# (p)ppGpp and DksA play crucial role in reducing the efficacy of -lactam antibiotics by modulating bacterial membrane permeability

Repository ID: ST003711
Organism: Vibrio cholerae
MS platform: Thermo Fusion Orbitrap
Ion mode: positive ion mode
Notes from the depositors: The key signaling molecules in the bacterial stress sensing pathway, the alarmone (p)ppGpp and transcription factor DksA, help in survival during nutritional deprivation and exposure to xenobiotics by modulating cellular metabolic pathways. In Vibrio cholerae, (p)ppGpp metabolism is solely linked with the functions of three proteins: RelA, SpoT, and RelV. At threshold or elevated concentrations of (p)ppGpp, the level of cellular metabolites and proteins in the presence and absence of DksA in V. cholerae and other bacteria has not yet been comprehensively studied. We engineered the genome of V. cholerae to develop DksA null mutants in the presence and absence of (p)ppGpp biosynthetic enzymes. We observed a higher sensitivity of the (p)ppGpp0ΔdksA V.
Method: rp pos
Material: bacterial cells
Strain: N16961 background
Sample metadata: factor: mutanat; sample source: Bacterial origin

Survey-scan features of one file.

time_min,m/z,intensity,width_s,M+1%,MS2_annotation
9.53,583.255,3.6e5,7,32,
9.53,333.167,2.9e5,7,-,
9.53,273.110,2.8e5,7,-,C14H18NaO4+
9.53,449.149,1.8e5,7,-,
9.53,277.180,1.6e5,7,-,C17H25O3+
9.53,415.317,7.8e4,7,-,
9.56,317.172,4.0e5,7,18,
9.56,213.110,1.6e5,60,-,
9.56,217.122,8.2e4,7,-,
9.56,175.112,6.0e4,7,-,
9.56,239.104,5.3e4,5,-,
9.56,425.157,4.8e4,7,-,
9.59,297.240,3.4e5,78,-,C16H34NaO3+
9.59,432.202,2.8e5,5,-,
9.59,410.221,2.4e5,5,-,
9.59,295.190,2.4e5,5,-,
9.59,288.290,2.2e5,11,19,
9.59,283.224,1.8e5,83,18,C15H32NaO3+
9.59,201.125,7.7e4,7,-,
9.62,304.300,4.2e6,7,-,C21H38N [M]+
9.62,271.130,6.9e4,7,-,
9.62,185.115,6.0e4,76,-,
9.62,136.073,5.9e4,73,-,
9.62,379.282,5.8e4,14,25,
9.62,201.127,5.5e4,5,-,
9.62,170.096,5.5e4,9,14,
9.62,267.157,4.6e4,7,-,
9.65,149.096,9.2e4,9,-,
9.65,244.264,4.9e4,11,-,
9.68,432.238,1.6e6,7,25,
9.68,437.194,1.5e6,7,26,
9.68,415.212,9.1e5,7,26,
9.68,249.185,3.8e5,7,-,C16H25O2+
9.68,576.280,2.3e5,7,-,
9.68,460.269,1.6e5,7,-,
9.68,181.159,1.5e5,7,-,
9.68,203.141,7.1e4,7,-,
9.74,293.175,3.0e5,5,-,C17H25O4+
9.74,239.162,2.9e5,11,11,
9.74,315.157,2.5e5,5,-,
9.74,233.154,1.7e5,7,-,C15H21O2+
9.74,412.321,9.6e4,5,-,
9.74,273.110,8.9e4,7,-,
9.74,760.486,4.9e4,34,51,
9.77,369.311,6.4e5,9,22,C21H41N2O3+
9.80,79.021,1.6e5,325,-,
9.80,228.196,1.0e5,9,-,C13H26NO2+
9.80,256.300,9.1e4,5,-,
9.80,251.126,7.6e4,9,-,
9.80,286.274,6.3e4,7,-,
9.83,343.296,1.6e6,5,21,Lauramidopropyl betaine; C19H38N2O3 [M+H]+
9.83,392.254,6.3e5,7,-,C21H34N3O4+
9.83,179.143,2.8e5,11,12,C12H19O+
9.83,365.277,1.4e5,5,-,C19H38N2O3 [M+Na]+
9.83,316.321,8.0e4,12,-,
9.86,341.061,5.2e4,12,-,
9.86,319.079,4.9e4,7,-,
9.86,369.750,4.8e4,43,-,
9.89,377.738,1.1e5,41,51,
9.89,243.136,8.9e4,7,-,
9.92,199.169,6.1e5,7,13,C12H23O2+
9.92,221.151,5.0e5,7,11,C12H22NaO2+
9.92,261.146,2.0e5,7,-,
9.92,181.159,1.9e5,7,-,
9.92,215.125,6.6e4,96,-,
9.94,512.504,4.8e6,27,34,C32H66NO3+
9.94,716.523,3.0e6,44,43,PE 34:2; C39H74NO8P [M+H]+
9.94,332.331,2.0e6,7,24,C23H42N [M]+
9.94,203.143,4.2e5,9,15,C14H19O+
9.94,738.504,3.3e5,39,43,C39H74NO8P [M+Na]+
9.94,251.164,2.2e5,7,-,C15H23O3+
9.94,225.125,1.5e5,9,15,C14H18NaO+
9.94,287.201,7.9e4,11,-,
9.94,379.282,7.9e4,12,23,
9.94,265.177,6.4e4,9,-,
9.97,301.177,1.9e5,7,-,
9.97,296.222,1.8e5,11,-,
10.00,101.003,7.9e4,76,-,
10.03,235.169,7.4e5,7,15,C15H23O2+
10.03,193.159,5.0e5,12,14,C13H21O+
10.03,277.180,3.6e5,7,20,C17H25O3+
10.03,747.517,1.2e5,59,-,C40H76O10P+
10.03,442.256,7.1e4,7,-,
10.03,221.117,4.8e4,5,-,
10.06,215.141,1.8e5,12,-,
10.06,267.157,5.5e4,12,-,
10.09,740.520,3.8e5,48,45,
10.09,249.185,1.7e5,7,-,
10.09,424.246,1.5e5,11,21,LPE 14:1; C19H38NO7P [M+H]+
10.09,769.499,1.4e5,57,-,C40H75O10P [M+Na]+
10.09,330.337,6.6e4,9,-,
10.09,163.112,6.5e4,14,-,
10.09,386.732,6.3e4,50,40,
10.09,288.253,5.8e4,11,-,
10.09,219.174,4.7e4,27,-,
10.12,200.201,7.0e5,5,13,
10.12,706.502,3.6e5,27,39,C37H73NO9P+
10.12,634.444,1.5e5,32,36,PE 28:1; C33H64NO8P [M+H]+
10.12,337.235,1.5e5,7,25,
10.12,269.211,1.3e5,7,-,
10.12,291.193,1.1e5,7,-,
10.12,316.309,9.8e4,11,42,
10.12,332.280,6.9e4,7,-,
10.12,237.185,4.8e4,7,-,
10.15,298.274,1.3e5,5,-,
10.15,284.331,1.1e5,7,-,
10.15,281.172,5.1e4,20,-,
10.18,372.347,3.0e5,7,22,
10.18,244.227,2.4e5,5,-,N-lauroylethanolamine; C14H29NO2 [M+H]+
10.18,242.284,2.2e5,5,-,C16H36N+
10.18,298.310,1.8e5,11,23,C19H40NO+
10.18,74.097,1.4e5,156,-,
10.18,468.272,9.6e4,7,-,
10.18,191.143,6.9e4,7,-,
10.18,394.329,5.0e4,7,-,
10.21,279.159,2.0e6,9,18,
10.21,304.300,4.3e5,11,21,C21H38N+
10.21,311.126,2.7e5,7,13,
10.21,575.503,2.0e5,60,41,
10.21,764.543,1.2e5,43,42,
10.21,749.533,7.8e4,71,44,
10.21,337.136,7.6e4,7,-,
10.21,324.217,7.1e4,7,-,
10.21,217.159,5.4e4,11,-,
10.21,748.521,5.4e4,60,-,
10.21,412.379,5.0e4,12,25,
10.21,385.134,4.6e4,7,-,
10.24,301.141,1.9e6,9,18,
10.24,149.023,2.8e5,9,-,
10.24,205.086,1.9e5,7,-,C12H13O3+
10.24,163.039,6.1e4,9,-,
10.24,372.274,5.6e4,7,-,
10.27,718.538,4.8e6,46,-,PE 34:1; C39H76NO8P [M+H]+
10.27,367.282,4.8e5,9,21,
10.27,345.300,1.1e5,7,-,
10.27,362.326,1.0e5,7,-,
10.27,770.502,6.9e4,60,-,
10.27,551.504,6.1e4,60,39,
10.27,307.227,5.0e4,9,-,
10.30,371.327,4.5e5,7,-,Myristamidopropyl betaine; C21H43N2O3 [M]+
10.30,272.222,2.1e5,7,-,
10.30,321.149,1.5e5,9,15,
10.30,343.131,9.0e4,9,-,
10.30,271.227,8.7e4,11,-,
10.30,293.208,7.4e4,14,-,
10.33,370.758,6.6e4,46,59,
10.33,228.196,6.1e4,9,-,
10.36,271.169,1.9e5,7,-,C18H23O2+
10.39,719.542,2.0e6,46,24,
10.39,426.262,1.4e6,7,-,
10.39,378.746,1.7e5,44,47,
10.39,766.536,1.2e5,48,45,
10.39,448.243,1.1e5,5,-,
10.39,285.242,8.5e4,14,16,
10.39,391.754,6.3e4,36,-,
10.42,744.554,1.6e6,48,46,
10.42,680.486,1.7e5,16,40,
10.42,771.515,1.1e5,55,45,
10.42,221.190,8.5e4,9,-,
10.42,663.454,6.9e4,43,46,
10.42,427.378,5.1e4,20,27,
10.48,472.363,2.6e5,7,-,C26H50NO6+
10.48,577.519,1.6e5,75,41,C37H69O4+
10.48,293.175,1.5e5,9,-,
10.48,315.157,1.5e5,9,-,
10.51,205.159,6.0e5,7,15,C14H21O+
10.51,328.321,1.6e5,7,-,
10.51,123.080,1.4e5,7,-,
10.51,704.486,1.1e5,16,45,
10.51,522.597,6.0e4,34,38,
10.54,452.277,6.1e6,7,23,LPE 16:1; C21H42NO7P [M+H]+
10.54,384.347,2.7e6,11,24,C23H46NO3+
10.54,406.329,8.7e5,11,22,
10.54,338.342,8.1e5,11,24,C22H44NO+
10.54,474.259,3.5e5,7,-,C21H42NO7P [M+Na]+
10.54,270.316,3.5e5,7,-,C18H40N+
10.54,545.416,8.1e4,11,36,
10.54,429.405,6.4e4,11,24,
10.54,321.240,6.1e4,11,20,
10.54,789.669,5.7e4,7,53,
10.54,281.248,5.1e4,9,-,
10.57,311.258,2.4e5,11,19,C19H35O3+
10.57,676.492,1.1e5,25,43,PE 31:1; C36H70NO8P [M+H]+
10.57,287.201,5.3e4,14,-,
10.57,447.347,4.6e4,16,31,
10.60,743.483,2.9e5,50,42,C38H73O10P [M+Na]+
10.60,483.272,2.0e5,7,28,C22H43O9P [M+H]+
10.60,505.254,1.6e5,7,24,C22H43O9P [M+Na]+
10.60,335.165,1.6e5,11,18,
10.60,465.261,1.3e5,7,-,
10.60,357.147,1.3e5,9,18,
10.60,355.215,1.1e5,7,-,
10.60,664.492,1.0e5,23,41,
10.60,766.559,7.2e4,66,-,
10.60,377.197,6.7e4,5,-,
10.60,341.200,4.7e4,7,-,
10.63,309.204,2.5e5,9,19,
10.63,714.505,1.5e5,41,43,C37H74NO8P [M+Na]+
10.63,304.248,6.4e4,7,-,
10.63,287.222,6.0e4,11,-,
10.63,554.551,5.0e4,18,39,
10.66,284.295,2.7e5,7,19,
10.66,293.209,2.1e5,7,-,
10.66,531.408,4.7e4,16,31,
10.69,259.206,1.7e5,7,18,
10.69,421.223,9.6e4,9,-,
10.69,431.179,7.9e4,14,32,
10.72,319.284,7.0e4,9,-,
10.72,433.353,6.0e4,9,-,
10.72,695.532,4.9e4,36,-,
10.74,688.492,9.1e6,18,42,
10.74,381.298,2.8e6,7,22,
10.74,341.305,1.4e6,7,23,C21H41O3+
10.74,359.316,5.4e5,7,19,MG 18:0; C21H42O4 [M+H]+
10.74,455.334,4.4e5,9,24,
10.74,710.473,3.8e5,20,38,
10.74,363.723,2.1e5,16,43,
10.74,415.342,1.4e5,9,32,C24H47O5+
10.74,443.268,1.4e5,7,-,
10.74,450.379,1.3e5,9,26,
10.74,376.342,9.9e4,7,-,
10.74,427.291,6.8e4,7,-,
10.74,459.240,6.6e4,7,-,
10.74,228.232,6.4e4,7,-,
10.77,364.261,2.1e5,5,21,
10.77,399.358,2.0e5,5,-,
10.77,299.258,1.1e5,11,18,
10.77,321.240,9.8e4,9,18,
10.77,371.258,8.7e4,7,-,
10.77,465.249,8.7e4,7,-,
10.77,487.231,4.6e4,7,-,
10.80,355.734,7.7e4,16,42,
10.80,429.319,7.1e4,9,-,
10.80,303.232,6.6e4,9,-,
10.83,692.523,3.3e6,36,40,PE 32:0; C37H74NO8P [M+H]+
10.83,283.263,1.1e5,12,20,
10.83,365.739,8.0e4,39,46,
10.83,526.519,6.1e4,12,34,
10.83,485.290,5.7e4,7,-,
10.83,507.272,4.9e4,5,-,
10.83,323.256,4.7e4,9,-,
10.89,549.488,6.0e5,57,38,C35H65O4+
10.89,730.538,5.8e5,30,43,PE 35:2; C40H76NO8P [M+H]+
10.89,507.329,1.0e5,9,26,
10.89,590.426,9.7e4,9,39,
10.89,546.400,9.3e4,9,34,
10.89,634.453,9.3e4,9,39,
10.89,463.303,8.2e4,9,-,
10.89,608.429,8.2e4,11,32,
10.89,551.355,8.1e4,9,32,
10.89,502.374,7.5e4,9,27,
10.89,595.382,6.9e4,9,-,
10.89,639.408,6.6e4,9,-,
10.89,366.373,6.4e4,12,27,
10.89,678.480,6.0e4,7,39,
10.89,419.277,5.6e4,7,-,
10.89,683.434,5.5e4,9,-,
10.89,458.348,5.4e4,9,-,
10.89,727.460,5.2e4,7,30,
10.89,328.285,4.6e4,7,-,
10.92,662.476,4.8e6,15,40,
10.92,721.501,2.2e5,53,64,C38H73O10P [M+H]+
10.92,684.458,1.9e5,12,33,
10.92,350.715,1.1e5,12,36,
10.92,349.181,1.0e5,11,-,
10.92,466.293,5.2e4,9,-,
10.95,738.528,2.2e5,52,45,PG 32:1; C38H73O10P [M+NH4]+
10.95,736.512,8.6e4,16,43,
10.95,261.221,7.9e4,13,19,
10.95,371.163,4.9e4,11,-,
10.98,532.439,3.8e5,28,31,
10.98,515.413,2.7e5,30,31,
10.98,547.472,1.9e5,30,38,C35H63O4+
10.98,310.310,1.1e5,9,-,
10.98,741.468,9.5e4,23,45,
10.98,719.486,9.5e4,21,41,
11.01,512.416,2.0e5,9,26,C26H58NO8+
11.01,256.263,2.0e5,20,17,
11.01,468.390,1.5e5,9,28,
11.01,556.442,1.5e5,9,-,
11.01,473.345,1.4e5,9,29,
11.01,517.371,1.3e5,9,30,
11.01,429.319,1.2e5,9,-,
11.01,600.468,1.1e5,9,29,
11.01,561.397,1.0e5,9,34,
11.01,428.337,1.0e5,5,-,
11.01,605.422,8.2e4,9,-,
11.01,644.494,7.9e4,9,-,
11.01,424.363,7.9e4,7,-,
11.01,451.363,6.6e4,7,-,
11.01,649.450,5.6e4,9,-,
11.01,450.319,5.0e4,5,-,
11.05,480.308,7.6e5,7,22,LPE 18:1; C23H46NO7P [M+H]+
11.05,496.340,1.4e5,7,23,
11.05,336.326,6.0e4,7,-,
11.05,495.389,5.9e4,7,27,
11.05,219.174,5.2e4,9,-,
11.07,381.298,2.6e7,9,22,
11.07,454.293,1.5e7,7,23,LPE 16:0; C21H44NO7P [M+H]+
11.07,359.316,7.2e6,9,22,MG 18:0; C21H42O4 [M+H]+
11.07,376.342,5.6e6,9,22,MG 18:0; C21H42O4 [M+NH4]+
11.07,739.606,5.6e6,7,45,
11.07,341.305,2.4e6,7,23,C21H41O3+
11.07,443.268,4.9e5,9,26,
11.07,397.271,4.5e5,9,21,
11.07,557.443,2.6e5,7,24,
11.07,427.291,2.3e5,9,27,
11.07,476.275,2.3e5,7,-,C21H44NNaO7P+
11.07,459.240,2.0e5,9,26,
11.07,404.374,1.1e5,7,-,
11.07,267.268,8.5e4,9,-,
11.07,801.577,8.1e4,7,-,
11.07,313.274,6.1e4,9,-,
11.07,435.306,5.1e4,9,-,
11.07,299.294,5.0e4,7,-,
11.07,642.604,5.0e4,9,-,
11.10,537.395,6.0e5,16,34,
11.10,704.522,2.5e5,48,43,PE 33:1; C38H74NO8P [M+H]+
11.10,723.039,9.6e4,7,-,
11.13,338.342,5.4e6,9,23,
11.13,718.632,2.5e5,7,50,
11.13,543.885,1.3e5,11,64,
11.13,361.327,9.4e4,5,-,
11.13,675.676,7.1e4,7,-,
11.13,416.356,5.5e4,9,-,
11.16,284.295,4.0e5,20,19,C18H38NO+
11.16,385.293,5.8e4,9,-,
11.16,341.266,5.0e4,10,-,
11.22,480.309,6.2e6,7,25,LPE 18:1; C23H46NO7P [M+H]+
11.22,502.291,2.1e5,7,-,LPE 18:1; C23H46NO7P [M+Na]+
11.25,690.507,1.9e7,23,41,
11.25,636.460,9.5e5,16,34,PE 28:0; C33H66NO8P [M+H]+
11.25,712.489,5.6e5,23,39,
11.25,660.460,3.4e5,12,38,PE 30:2; C35H66NO8P [M+H]+
11.25,640.624,1.2e5,19,41,
11.28,494.566,4.4e5,18,36,
11.28,693.515,2.8e5,20,11,
11.28,584.561,1.8e5,11,40,C36H74NO4+
11.28,485.287,1.7e5,7,25,C22H46O9P+
11.28,356.742,1.6e5,21,47,
11.28,467.277,1.3e5,7,23,
11.28,709.480,1.2e5,20,74,
11.28,372.717,9.0e4,21,43,
11.28,507.269,7.6e4,7,-,
11.28,701.492,4.8e4,18,69,
11.31,364.731,4.6e5,21,39,
11.31,622.613,7.3e4,43,42,
11.34,526.431,2.1e5,11,30,C27H60NO8+
11.34,482.405,2.0e5,11,29,C25H56NO7+
11.34,443.334,2.0e5,11,24,
11.34,487.361,1.8e5,11,29,
11.34,409.329,1.5e5,9,26,
11.34,570.458,1.4e5,11,32,
11.34,531.387,1.4e5,11,31,
11.34,438.379,1.3e5,9,25,
11.34,614.484,1.1e5,11,30,
11.34,575.413,9.7e4,11,34,
11.34,399.308,8.8e4,9,-,
11.34,465.379,8.8e4,9,26,
11.34,619.439,6.7e4,11,37,
11.34,394.353,6.4e4,9,-,
11.34,509.405,6.4e4,11,32,
11.34,421.352,5.9e4,11,30,
11.34,658.510,5.8e4,11,37,
11.34,404.374,5.4e4,7,-,
11.34,377.326,5.3e4,9,-,
11.34,387.347,4.7e4,9,-,
11.37,540.535,9.1e6,14,37,C34H70NO3+
11.37,427.389,6.3e4,7,-,
11.40,356.352,1.5e5,9,21,C22H46NO2+
11.40,612.593,1.4e5,14,41,C38H78NO4+
11.43,596.598,3.5e6,21,42,C38H78NO3+
11.43,256.264,2.7e5,7,-,
11.43,706.502,5.3e4,16,39,
11.46,670.468,1.6e5,12,39,C40H64NO7+
11.46,521.456,6.1e4,36,42,
11.49,662.476,2.5e6,14,38,
11.49,494.324,2.8e5,5,26,
11.49,511.303,1.5e5,9,28,
11.49,350.715,1.2e5,12,43,
11.49,493.293,1.0e5,9,25,
11.49,533.285,7.9e4,7,-,
11.49,675.423,4.9e4,12,48,
11.52,568.567,5.2e6,18,39,C36H74NO3+
11.52,732.517,1.2e5,16,45,
11.52,684.458,1.2e5,16,39,
11.52,336.326,8.3e4,9,21,
11.52,625.552,6.5e4,16,44,
11.52,427.252,6.3e4,11,-,
11.55,259.206,1.7e5,14,21,C18H27O+
11.60,101.096,1.7e5,80,-,
11.60,87.081,1.2e5,110,-,
11.60,739.531,4.9e4,29,-,
11.63,718.538,4.7e6,30,43,PE 34:1; C39H76NO8P [M+H]+
11.63,339.184,4.3e5,7,19,
11.63,740.520,3.7e5,23,46,
11.63,743.483,2.1e5,27,42,C38H73O10P [M+Na]+
11.63,505.859,1.9e5,7,55,
11.63,228.232,1.6e5,7,16,
11.63,293.179,1.0e5,5,-,
